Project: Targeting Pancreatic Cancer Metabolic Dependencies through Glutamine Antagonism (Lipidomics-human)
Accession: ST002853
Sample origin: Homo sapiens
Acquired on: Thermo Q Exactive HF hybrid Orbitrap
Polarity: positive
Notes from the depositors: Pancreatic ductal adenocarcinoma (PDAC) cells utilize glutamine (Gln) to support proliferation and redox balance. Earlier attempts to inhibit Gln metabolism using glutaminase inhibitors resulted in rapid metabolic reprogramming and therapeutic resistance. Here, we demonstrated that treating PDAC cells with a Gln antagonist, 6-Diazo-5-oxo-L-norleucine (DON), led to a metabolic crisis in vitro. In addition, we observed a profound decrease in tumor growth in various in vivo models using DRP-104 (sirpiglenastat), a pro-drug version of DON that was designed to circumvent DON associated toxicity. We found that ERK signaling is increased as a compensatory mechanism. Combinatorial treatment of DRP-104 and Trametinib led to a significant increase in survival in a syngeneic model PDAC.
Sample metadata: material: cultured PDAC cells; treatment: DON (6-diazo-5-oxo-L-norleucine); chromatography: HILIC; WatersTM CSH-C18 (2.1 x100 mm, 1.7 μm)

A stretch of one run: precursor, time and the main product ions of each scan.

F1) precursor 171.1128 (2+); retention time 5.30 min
m/z, height
77.7141, 0.16
77.7270, 0.29
77.7509, 0.40
77.7609, 0.22
121.4245, 0.22
121.4502, 0.36
121.4649, 0.25
121.4852, 0.24
121.4970, 0.28
121.5154, 0.17
125.1073, 0.28
135.0631, 0.26
153.0744, 0.78
171.1127, 1.00

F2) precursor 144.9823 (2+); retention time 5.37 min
m/z, height
62.9299, 0.65
77.7182, 0.39
77.7309, 0.59
77.7484, 0.28
77.7538, 0.59
77.7636, 0.44
121.4291, 0.30
121.4432, 0.44
121.4536, 0.27
121.4683, 0.48
121.4878, 0.52
121.4986, 0.23
121.5173, 0.21
121.9666, 1.00

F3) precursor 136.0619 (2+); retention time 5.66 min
m/z, height
77.7052, 0.07
77.7189, 0.15
77.7270, 0.11
77.7324, 0.09
77.7523, 0.25
77.7633, 0.17
119.0356, 0.11
121.4275, 0.13
121.4431, 0.17
121.4538, 0.08
121.4700, 0.19
121.4915, 0.28
121.5142, 0.15
136.0620, 1.00

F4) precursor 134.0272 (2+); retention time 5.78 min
m/z, height
77.7098, 0.17
77.7197, 0.37
77.7293, 0.38
77.7515, 0.41
77.7571, 0.17
77.7636, 0.37
88.0222, 1.00
121.4240, 0.23
121.4341, 0.19
121.4527, 0.58
121.4717, 0.41
121.4816, 0.21
121.4947, 0.60
121.5204, 0.24

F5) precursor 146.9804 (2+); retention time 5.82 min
m/z, height
77.7049, 0.31
77.7139, 0.23
77.7189, 0.54
77.7265, 0.56
77.7321, 0.29
77.7516, 0.99
77.7618, 0.65
121.4252, 0.60
121.4403, 0.44
121.4515, 0.69
121.4669, 0.63
121.4883, 1.00
121.5099, 0.47
123.9644, 0.68

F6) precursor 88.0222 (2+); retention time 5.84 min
m/z, height
58.9959, 0.48
61.0116, 0.15
77.7073, 0.06
77.7170, 0.05
77.7213, 0.03
77.7261, 0.07
77.7314, 0.14
77.7480, 0.06
77.7528, 0.18
77.7601, 0.03
77.7649, 0.10
77.7720, 0.03
77.7768, 0.05
88.0222, 1.00

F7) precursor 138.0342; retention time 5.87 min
m/z, height
53.9926, 0.16
61.0027, 0.19
91.0257, 1.00
114.0507, 0.16

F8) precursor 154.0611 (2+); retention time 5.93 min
m/z, height
77.7196, 0.06
77.7289, 0.08
77.7563, 0.07
77.7582, 0.07
77.7631, 0.04
121.4284, 0.06
121.4461, 0.09
121.4562, 0.04
121.4752, 0.08
121.4798, 0.07
121.4990, 0.10
121.5123, 0.04
126.0665, 0.08
154.0612, 1.00

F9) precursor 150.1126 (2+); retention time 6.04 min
m/z, height
77.7179, 0.19
77.7289, 0.18
77.7343, 0.27
77.7543, 0.46
77.7586, 0.16
77.7679, 0.19
88.0764, 0.19
121.4271, 0.26
121.4489, 0.52
121.4708, 0.33
121.4986, 0.36
121.5156, 0.22
132.1025, 0.27
150.1126, 1.00

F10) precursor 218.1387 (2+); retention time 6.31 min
m/z, height
60.0816, 0.11
77.7191, 0.06
77.7308, 0.09
77.7517, 0.11
77.7599, 0.04
77.7656, 0.05
85.0291, 1.00
121.4254, 0.07
121.4481, 0.13
121.4710, 0.07
121.4879, 0.10
159.0651, 0.24
213.0704, 0.04
218.1386, 0.62

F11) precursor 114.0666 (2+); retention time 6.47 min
m/z, height
77.7170, 0.27
77.7221, 0.15
77.7306, 0.36
77.7493, 0.30
77.7548, 0.19
77.7600, 0.22
79.0549, 0.22
114.0667, 1.00
121.4215, 0.15
121.4312, 0.18
121.4484, 0.52
121.4733, 0.27
121.4947, 0.46
121.5156, 0.29

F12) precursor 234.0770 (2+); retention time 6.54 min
m/z, height
77.7209, 0.13
77.7312, 0.21
77.7497, 0.13
77.7626, 0.17
112.0735, 0.23
121.4250, 0.16
121.4448, 0.24
121.4557, 0.16
121.4656, 0.17
121.4756, 0.15
121.4925, 0.37
121.5165, 0.16
144.9930, 0.92
234.0775, 1.00

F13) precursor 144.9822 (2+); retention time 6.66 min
m/z, height
62.9299, 0.59
77.7188, 0.26
77.7295, 0.47
77.7476, 0.33
77.7560, 0.45
77.7607, 0.33
121.4295, 0.26
121.4392, 0.35
121.4503, 0.43
121.4708, 0.33
121.4860, 0.43
121.5020, 0.41
121.5115, 0.35
121.9663, 1.00

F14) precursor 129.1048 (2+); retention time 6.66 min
m/z, height
77.7172, 0.11
77.7287, 0.20
77.7533, 0.09
77.7618, 0.14
98.0783, 0.12
100.0937, 0.10
111.0652, 0.09
111.0816, 0.56
121.4269, 0.10
121.4486, 0.22
121.4705, 0.13
121.4868, 0.19
121.5139, 0.12
129.1049, 1.00

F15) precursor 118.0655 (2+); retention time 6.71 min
m/z, height
77.7190, 0.59
77.7268, 0.61
77.7323, 0.25
77.7515, 0.98
77.7624, 0.66
95.0497, 0.35
105.0451, 0.51
118.0656, 0.85
121.4201, 0.32
121.4301, 0.38
121.4453, 1.00
121.4725, 0.66
121.4935, 0.94
121.5147, 0.50

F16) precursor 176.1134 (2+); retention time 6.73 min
m/z, height
111.0815, 0.19
129.1048, 1.00
176.1140, 0.05

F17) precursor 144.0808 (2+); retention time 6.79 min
m/z, height
77.7094, 0.21
77.7165, 0.53
77.7293, 0.84
77.7456, 0.24
77.7512, 0.91
77.7603, 0.51
77.7698, 0.20
121.4252, 0.50
121.4480, 1.00
121.4725, 0.39
121.4811, 0.45
121.4918, 0.89
121.5110, 0.47
121.5282, 0.19

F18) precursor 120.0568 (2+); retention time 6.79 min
m/z, height
77.0394, 0.06
91.0549, 0.15
93.0705, 0.14
95.0498, 0.09
103.0548, 1.00
105.0453, 0.10

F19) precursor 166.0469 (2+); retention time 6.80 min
m/z, height
103.0547, 0.20
120.0811, 1.00

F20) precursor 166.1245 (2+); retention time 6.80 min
m/z, height
103.0547, 0.17
120.0811, 1.00

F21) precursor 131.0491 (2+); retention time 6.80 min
m/z, height
77.7089, 0.10
77.7154, 0.11
77.7270, 0.16
77.7482, 0.12
77.7534, 0.13
77.7577, 0.13
77.7630, 0.21
103.0547, 1.00
121.4439, 0.25
121.4675, 0.21
121.4850, 0.19
121.4956, 0.11
121.5033, 0.09
121.5141, 0.14

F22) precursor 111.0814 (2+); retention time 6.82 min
m/z, height
77.7085, 0.17
77.7193, 0.33
77.7301, 0.43
77.7545, 0.33
77.7621, 0.29
77.7676, 0.16
101.0700, 0.28
111.0814, 1.00
121.4261, 0.32
121.4467, 0.47
121.4581, 0.16
121.4679, 0.25
121.4928, 0.51
121.5104, 0.19

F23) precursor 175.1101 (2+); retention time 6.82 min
m/z, height
77.7158, 0.06
77.7267, 0.06
77.7321, 0.09
77.7519, 0.17
77.7654, 0.08
110.0782, 0.16
121.4265, 0.10
121.4483, 0.21
121.4694, 0.13
121.4864, 0.06
121.4969, 0.13
121.5125, 0.11
128.1013, 1.00
129.1043, 0.07

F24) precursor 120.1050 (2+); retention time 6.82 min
m/z, height
77.7171, 0.05
77.7311, 0.06
77.7509, 0.06
77.7579, 0.05
77.7621, 0.04
91.0549, 0.13
93.0704, 0.14
95.0497, 0.09
103.0547, 1.00
105.0452, 0.09

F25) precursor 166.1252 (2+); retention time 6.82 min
m/z, height
103.0547, 0.21
120.0811, 1.00

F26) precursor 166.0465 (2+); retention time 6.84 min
m/z, height
103.0548, 0.17
120.0811, 1.00

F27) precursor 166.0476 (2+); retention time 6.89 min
m/z, height
103.0547, 0.17
120.0811, 1.00

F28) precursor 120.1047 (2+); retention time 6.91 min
m/z, height
77.0393, 0.06
77.7284, 0.08
77.7504, 0.07
77.7625, 0.05
91.0550, 0.13
93.0705, 0.15
95.0496, 0.09
103.0547, 1.00
105.0451, 0.09

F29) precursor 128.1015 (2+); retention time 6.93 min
m/z, height
77.7179, 0.30
77.7305, 0.48
77.7534, 0.43
77.7629, 0.41
93.4714, 0.16
110.0785, 0.49
121.4247, 0.26
121.4484, 0.57
121.4646, 0.19
121.4735, 0.23
121.4847, 0.14
121.4923, 0.52
121.5130, 0.27
128.1014, 1.00

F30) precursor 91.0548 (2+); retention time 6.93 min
m/z, height
65.0393, 0.29
67.1073, 0.16
67.5282, 0.14
75.2820, 0.15
77.7061, 0.18
77.7198, 0.49
77.7271, 0.58
77.7325, 0.36
77.7406, 0.24
77.7509, 0.81
77.7612, 0.57
91.0549, 1.00
93.4691, 0.15
95.2742, 0.14

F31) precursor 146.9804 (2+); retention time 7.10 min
m/z, height
64.9281, 0.28
77.7297, 0.77
77.7496, 0.34
77.7567, 0.51
77.7610, 0.34
77.7660, 0.31
121.4219, 0.32
121.4312, 0.32
121.4483, 1.00
121.4662, 0.30
121.4764, 0.29
121.4880, 0.63
121.4995, 0.43
123.9650, 0.50

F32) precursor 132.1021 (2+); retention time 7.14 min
m/z, height
77.7167, 0.47
77.7255, 0.45
77.7309, 0.37
77.7464, 0.28
77.7520, 0.69
77.7564, 0.27
77.7636, 0.41
86.0972, 0.73
121.4214, 0.49
121.4312, 0.24
121.4495, 0.67
121.4671, 0.59
121.4900, 1.00
121.5125, 0.43

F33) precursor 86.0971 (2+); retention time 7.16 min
m/z, height
56.0504, 0.15
71.0738, 1.00
77.7016, 0.07
77.7066, 0.09
77.7162, 0.12
77.7207, 0.08
77.7260, 0.10
77.7308, 0.26
77.7406, 0.14
77.7477, 0.14
77.7523, 0.27
77.7602, 0.13
77.7650, 0.19
86.0972, 0.92

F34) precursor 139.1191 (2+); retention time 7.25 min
m/z, height
77.7202, 0.52
77.7297, 0.74
77.7346, 0.29
77.7522, 0.74
77.7643, 0.71
81.0455, 0.67
92.1109, 1.00
121.4282, 0.58
121.4468, 0.73
121.4668, 0.34
121.4767, 0.33
121.4907, 0.86
121.5151, 0.51
122.0713, 0.43

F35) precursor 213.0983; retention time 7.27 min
m/z, height
54.0005, 0.02
58.0659, 0.03
59.0692, 0.02
70.0658, 0.02
89.0791, 0.02
213.0983, 1.00

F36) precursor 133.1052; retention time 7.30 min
m/z, height
77.7225, 0.28
77.7329, 0.57
77.7507, 0.37
77.7566, 0.36
77.7640, 0.47
77.7773, 0.22
86.0972, 0.22
87.1006, 1.00
121.4260, 0.21
121.4454, 0.34
121.4562, 0.47
121.4764, 0.34
121.4909, 0.64
121.5163, 0.47

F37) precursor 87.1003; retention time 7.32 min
m/z, height
52.9592, 0.19
53.9920, 0.20
77.6828, 0.20
77.7064, 0.34
77.7148, 0.36
77.7198, 0.54
77.7275, 0.88
77.7323, 0.40
77.7452, 0.28
77.7514, 1.00
77.7565, 0.39
77.7629, 0.83
77.7738, 0.23
87.1005, 0.60

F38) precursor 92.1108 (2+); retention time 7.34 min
m/z, height
53.9794, 0.20
69.6189, 0.18
77.6961, 0.22
77.7061, 0.37
77.7242, 0.23
77.7289, 0.97
77.7377, 0.19
77.7423, 0.20
77.7492, 0.58
77.7547, 0.57
77.7608, 0.38
77.7659, 0.37
78.9156, 0.24
92.1109, 1.00

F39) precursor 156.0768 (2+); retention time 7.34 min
m/z, height
68.0502, 0.20
77.7174, 0.13
77.7262, 0.07
77.7317, 0.14
77.7520, 0.24
77.7636, 0.15
93.0455, 0.43
110.0717, 1.00
121.4274, 0.15
121.4438, 0.16
121.4722, 0.17
121.4947, 0.22
121.5165, 0.10
156.0769, 0.70

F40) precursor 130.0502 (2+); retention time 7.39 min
m/z, height
77.7167, 0.15
77.7220, 0.10
77.7299, 0.31
77.7496, 0.12
77.7550, 0.19
77.7656, 0.16
84.0452, 1.00
121.4241, 0.16
121.4510, 0.35
121.4662, 0.18
121.4767, 0.12
121.4876, 0.21
121.4982, 0.14
130.0503, 0.11

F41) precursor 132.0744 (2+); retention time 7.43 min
m/z, height
77.7142, 0.07
77.7193, 0.08
77.7257, 0.11
77.7525, 0.14
77.7615, 0.11
86.0972, 1.00
121.4177, 0.07
121.4277, 0.08
121.4400, 0.10
121.4506, 0.10
121.4637, 0.07
121.4808, 0.12
121.4920, 0.18
121.5096, 0.10

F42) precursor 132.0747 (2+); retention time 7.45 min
m/z, height
77.7064, 0.06
77.7156, 0.10
77.7299, 0.16
77.7503, 0.16
77.7575, 0.09
77.7618, 0.12
86.0971, 1.00
121.4242, 0.10
121.4410, 0.11
121.4519, 0.11
121.4689, 0.17
121.4830, 0.06
121.4910, 0.22
121.5140, 0.08

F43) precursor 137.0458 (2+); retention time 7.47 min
m/z, height
77.7061, 0.06
77.7186, 0.15
77.7307, 0.17
77.7520, 0.20
77.7618, 0.11
110.0353, 0.11
119.0354, 0.10
121.4261, 0.12
121.4499, 0.22
121.4634, 0.06
121.4741, 0.13
121.4917, 0.23
121.5111, 0.08
137.0460, 1.00

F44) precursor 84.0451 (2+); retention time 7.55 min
m/z, height
56.0504, 0.54
77.7060, 0.09
77.7149, 0.08
77.7200, 0.15
77.7244, 0.06
77.7296, 0.27
77.7498, 0.16
77.7559, 0.19
77.7615, 0.13
77.7668, 0.10
77.7736, 0.07
84.0452, 1.00
91.2976, 0.06
99.8050, 0.06

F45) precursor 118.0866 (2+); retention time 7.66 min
m/z, height
58.0659, 0.36
59.0738, 0.29
77.7185, 0.13
77.7287, 0.15
77.7338, 0.06
77.7524, 0.18
77.7606, 0.08
77.7658, 0.09
118.0866, 1.00
121.4274, 0.11
121.4487, 0.22
121.4679, 0.12
121.4930, 0.22
121.5093, 0.08

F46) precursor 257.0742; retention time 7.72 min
m/z, height
125.0326, 0.02
167.0431, 0.02
212.0984, 0.04
212.1185, 0.01
257.0744, 1.00

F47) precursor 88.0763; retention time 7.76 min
m/z, height
70.0659, 0.37
88.0764, 1.00

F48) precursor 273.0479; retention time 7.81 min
m/z, height
53.9939, 0.12
54.0017, 0.10
86.9593, 0.11
211.7879, 0.39
273.0483, 1.00

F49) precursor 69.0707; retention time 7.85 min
m/z, height
59.3494, 0.93
65.9892, 1.00

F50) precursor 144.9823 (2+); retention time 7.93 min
m/z, height
62.9297, 0.46
77.7151, 0.36
77.7198, 0.33
77.7271, 0.85
77.7330, 0.33
77.7492, 0.73
77.7549, 0.40
77.7643, 0.49
121.4441, 1.00
121.4677, 0.81
121.4870, 0.75
121.4978, 0.42
121.5166, 0.52
121.9662, 0.79

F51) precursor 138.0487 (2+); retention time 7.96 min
m/z, height
63.0182, 0.61
77.7189, 0.38
77.7265, 0.33
77.7510, 0.57
77.7554, 0.25
77.7618, 0.44
91.0404, 1.00
121.4291, 0.27
121.4466, 0.68
121.4715, 0.40
121.4928, 0.64
121.5014, 0.30
121.5137, 0.39
138.0486, 0.46

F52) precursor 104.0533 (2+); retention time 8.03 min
m/z, height
56.0503, 0.33
61.0115, 1.00
77.7298, 0.05
77.7502, 0.04
121.4696, 0.04
121.4927, 0.06

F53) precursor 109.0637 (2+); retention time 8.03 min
m/z, height
60.0574, 0.36
63.0182, 1.00
77.7196, 0.22
77.7285, 0.11
77.7339, 0.15
77.7539, 0.31
77.7658, 0.19
121.4304, 0.16
121.4469, 0.27
121.4578, 0.11
121.4757, 0.23
121.4981, 0.28
121.5106, 0.08
121.5201, 0.12

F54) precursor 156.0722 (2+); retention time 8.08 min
m/z, height
60.0574, 0.85
63.0182, 0.58
77.0279, 0.07
77.7177, 0.07
77.7314, 0.08
77.7509, 0.10
91.0404, 0.10
107.0659, 0.22
109.0638, 1.00
121.4233, 0.07
121.4488, 0.11
121.4880, 0.10
138.0486, 0.76
156.0723, 0.15

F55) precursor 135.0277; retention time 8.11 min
m/z, height
59.9251, 0.18
63.0071, 0.63
89.0229, 1.00
135.0279, 0.25

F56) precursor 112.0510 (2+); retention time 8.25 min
m/z, height
69.0455, 0.08
77.7262, 0.06
77.7317, 0.06
77.7433, 0.04
77.7515, 0.11
77.7609, 0.04
84.0815, 0.05
94.0406, 0.05
95.0247, 0.30
112.0510, 1.00
121.4263, 0.05
121.4494, 0.12
121.4722, 0.08
121.4889, 0.12

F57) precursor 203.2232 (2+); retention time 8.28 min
m/z, height
58.0660, 0.07
77.7152, 0.08
77.7287, 0.15
77.7533, 0.10
77.7636, 0.09
84.0815, 0.35
112.1124, 0.53
121.4206, 0.06
121.4460, 0.17
121.4728, 0.08
121.4938, 0.14
121.5145, 0.08
129.1389, 1.00
203.2234, 0.16

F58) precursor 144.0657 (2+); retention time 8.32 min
m/z, height
70.0660, 0.44
77.7178, 0.32
77.7308, 0.30
77.7487, 0.35
77.7541, 0.21
77.7592, 0.21
77.7645, 0.20
98.0606, 1.00
121.4263, 0.36
121.4409, 0.25
121.4518, 0.28
121.4668, 0.35
121.4869, 0.46
121.5060, 0.27

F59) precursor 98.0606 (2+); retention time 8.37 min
m/z, height
56.9657, 0.19
68.0503, 0.24
69.0582, 0.08
70.0659, 1.00
77.7288, 0.08
77.7528, 0.06
80.0502, 0.06
98.0606, 0.75

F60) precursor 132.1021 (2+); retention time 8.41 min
m/z, height
77.7047, 0.37
77.7154, 0.50
77.7259, 0.57
77.7456, 0.31
77.7503, 0.93
77.7642, 0.50
86.0972, 0.65
121.4196, 0.52
121.4406, 0.60
121.4510, 0.38
121.4795, 0.32
121.4896, 1.00
121.5046, 0.34
121.5152, 0.45

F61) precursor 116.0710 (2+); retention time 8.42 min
m/z, height
68.0504, 0.62
70.0658, 0.37
77.7310, 0.44
77.7410, 0.21
77.7489, 0.25
77.7544, 0.38
77.7619, 0.24
98.0605, 1.00
116.0708, 0.27
121.4240, 0.27
121.4440, 0.47
121.4648, 0.21
121.4900, 0.60
121.5149, 0.22

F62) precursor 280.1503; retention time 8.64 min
m/z, height
53.9920, 0.25
83.8795, 0.25
103.0505, 1.00
121.0609, 0.30
141.9874, 0.28
272.9624, 0.29

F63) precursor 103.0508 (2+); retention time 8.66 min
m/z, height
75.0561, 0.64
77.7159, 0.62
77.7269, 0.76
77.7321, 0.36
77.7525, 0.68
77.7608, 0.56
86.0243, 0.38
121.4252, 0.59
121.4464, 1.00
121.4685, 0.74
121.4781, 0.38
121.4856, 0.56
121.4961, 0.61
121.5127, 0.50

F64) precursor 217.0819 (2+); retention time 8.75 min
m/z, height
70.0293, 0.18
70.0660, 0.32
77.7165, 0.15
77.7265, 0.18
77.7498, 0.21
77.7629, 0.18
99.0558, 0.41
114.0554, 0.28
121.4290, 0.12
121.4484, 0.24
121.4687, 0.17
121.4942, 0.21
127.0505, 1.00
217.0812, 0.15

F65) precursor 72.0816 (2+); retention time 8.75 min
m/z, height
55.0551, 1.00
56.0503, 0.09
57.0582, 0.39
72.0816, 0.76
77.7306, 0.06
77.7511, 0.07
77.7625, 0.05

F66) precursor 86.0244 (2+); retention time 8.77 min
m/z, height
56.0504, 0.22
57.0583, 0.07
58.0297, 0.10
69.0708, 0.07
71.0738, 1.00
77.7049, 0.06
77.7102, 0.08
77.7195, 0.10
77.7298, 0.23
77.7525, 0.25
77.7574, 0.09
77.7652, 0.14
86.0244, 0.11
93.4696, 0.06

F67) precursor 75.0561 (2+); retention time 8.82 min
m/z, height
59.4527, 0.18
75.0563, 0.29
77.7054, 0.39
77.7162, 0.63
77.7270, 0.96
77.7377, 0.42
77.7441, 0.35
77.7524, 1.00
77.7568, 0.20
77.7607, 0.42
77.7658, 0.36
78.3268, 0.18
93.4696, 0.30

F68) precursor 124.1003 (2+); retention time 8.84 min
m/z, height
59.0685, 0.17
77.0920, 1.00
77.7191, 0.19
77.7294, 0.32
77.7483, 0.16
77.7539, 0.19
77.7577, 0.13
77.7618, 0.25
121.4300, 0.17
121.4398, 0.14
121.4509, 0.32
121.4719, 0.25
121.4875, 0.26
121.5137, 0.21

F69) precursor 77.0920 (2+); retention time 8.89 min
m/z, height
59.0685, 1.00
60.0574, 0.04
61.0653, 0.27
77.0920, 0.56

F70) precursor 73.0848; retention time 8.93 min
m/z, height
55.0550, 0.08
56.0584, 1.00
57.0536, 0.04
57.0581, 0.09
58.0615, 0.24
73.0848, 0.60

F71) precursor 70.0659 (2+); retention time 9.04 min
m/z, height
68.0503, 0.02
70.0659, 1.00
77.7238, 0.01
77.7268, 0.01
77.7321, 0.01
77.7543, 0.01
77.7639, 0.01

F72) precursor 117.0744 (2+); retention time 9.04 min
m/z, height
70.0660, 0.27
71.0692, 1.00
77.7077, 0.04
77.7197, 0.09
77.7303, 0.10
77.7528, 0.12
77.7664, 0.05
117.0746, 0.19
121.4306, 0.07
121.4529, 0.11
121.4754, 0.05
121.4935, 0.13
121.5113, 0.05
121.5215, 0.05

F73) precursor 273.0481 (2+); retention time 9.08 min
m/z, height
77.7075, 0.28
77.7200, 0.39
77.7264, 0.45
77.7322, 0.48
77.7485, 0.43
77.7544, 0.55
77.7637, 0.63
121.4259, 0.49
121.4499, 0.92
121.4739, 0.56
121.4917, 1.00
121.5113, 0.38
211.7923, 0.46
273.0474, 0.99

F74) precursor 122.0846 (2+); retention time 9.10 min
m/z, height
75.0764, 1.00
122.0847, 0.14

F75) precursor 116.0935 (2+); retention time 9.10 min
m/z, height
70.0660, 1.00

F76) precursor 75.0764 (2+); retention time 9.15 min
m/z, height
73.0608, 0.02
75.0764, 1.00
77.7182, 0.01
77.7313, 0.01
77.7494, 0.01
77.7543, 0.01
77.7593, 0.01
77.7649, 0.01

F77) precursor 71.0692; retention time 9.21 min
m/z, height
69.0534, 0.02
71.0693, 1.00

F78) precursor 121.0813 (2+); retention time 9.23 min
m/z, height
74.0730, 1.00
74.0792, 0.37
75.0763, 0.10
77.6898, 0.07
77.7092, 0.09
77.7182, 0.19
77.7268, 0.14
77.7329, 0.17
77.7409, 0.07
77.7485, 0.08
77.7531, 0.29
77.7597, 0.10
77.7645, 0.17
121.0813, 0.14

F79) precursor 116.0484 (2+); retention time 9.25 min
m/z, height
70.0660, 1.00

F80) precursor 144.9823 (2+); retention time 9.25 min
m/z, height
62.9299, 0.42
77.7186, 0.63
77.7293, 0.80
77.7504, 0.88
77.7589, 0.46
77.7648, 0.52
121.4036, 0.32
121.4267, 0.57
121.4476, 1.00
121.4713, 0.60
121.4888, 0.93
121.5063, 0.34
121.5166, 0.49
121.9663, 0.88

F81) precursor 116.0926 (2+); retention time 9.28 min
m/z, height
70.0659, 1.00

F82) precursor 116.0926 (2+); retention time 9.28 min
m/z, height
70.0659, 1.00

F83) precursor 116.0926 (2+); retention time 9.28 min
m/z, height
70.0659, 1.00

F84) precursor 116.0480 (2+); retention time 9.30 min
m/z, height
70.0659, 1.00

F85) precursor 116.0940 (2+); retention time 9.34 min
m/z, height
70.0659, 1.00

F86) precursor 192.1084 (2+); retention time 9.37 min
m/z, height
77.7318, 0.08
77.7468, 0.08
77.7597, 0.09
98.0782, 0.40
101.0698, 0.16
121.4525, 0.11
121.4721, 0.08
121.4814, 0.09
121.4972, 0.08
127.0761, 0.19
130.0678, 0.32
145.0996, 1.00
156.0744, 0.17
174.0850, 0.54

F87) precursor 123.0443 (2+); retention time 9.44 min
m/z, height
53.0396, 0.05
77.0394, 0.06
77.7197, 0.06
77.7296, 0.10
77.7529, 0.12
77.7580, 0.04
77.7659, 0.07
95.0498, 1.00
105.0453, 0.23
121.4499, 0.13
121.4722, 0.09
121.4811, 0.04
121.4967, 0.12
123.0443, 0.24

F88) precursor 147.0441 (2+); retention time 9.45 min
m/z, height
77.7189, 0.27
77.7278, 0.13
77.7332, 0.28
77.7424, 0.15
77.7538, 0.46
77.7655, 0.26
91.0548, 0.44
119.0494, 1.00
121.4287, 0.19
121.4462, 0.30
121.4750, 0.41
121.4974, 0.42
121.5197, 0.17
147.0445, 0.32

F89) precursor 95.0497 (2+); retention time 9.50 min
m/z, height
53.0395, 0.09
67.0550, 0.06
68.0502, 0.08
77.6973, 0.06
77.7071, 0.12
77.7160, 0.13
77.7212, 0.10
77.7298, 0.25
77.7391, 0.08
77.7511, 0.30
77.7627, 0.19
77.7870, 0.06
95.0498, 1.00
105.0453, 0.33

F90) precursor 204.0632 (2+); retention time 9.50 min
m/z, height
77.7179, 0.32
77.7226, 0.31
77.7319, 0.69
77.7530, 0.84
77.7597, 0.36
77.7642, 0.57
121.4251, 0.43
121.4529, 0.76
121.4703, 0.66
121.4932, 1.00
121.5158, 0.45
129.1385, 0.32
130.1417, 0.65
214.8578, 0.35

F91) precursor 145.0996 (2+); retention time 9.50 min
m/z, height
77.7063, 0.14
77.7158, 0.16
77.7294, 0.37
77.7507, 0.35
77.7577, 0.15
77.7622, 0.28
98.0783, 1.00
121.4479, 0.47
121.4653, 0.18
121.4754, 0.15
121.4880, 0.35
121.5113, 0.19
127.0758, 0.30
145.0992, 0.49
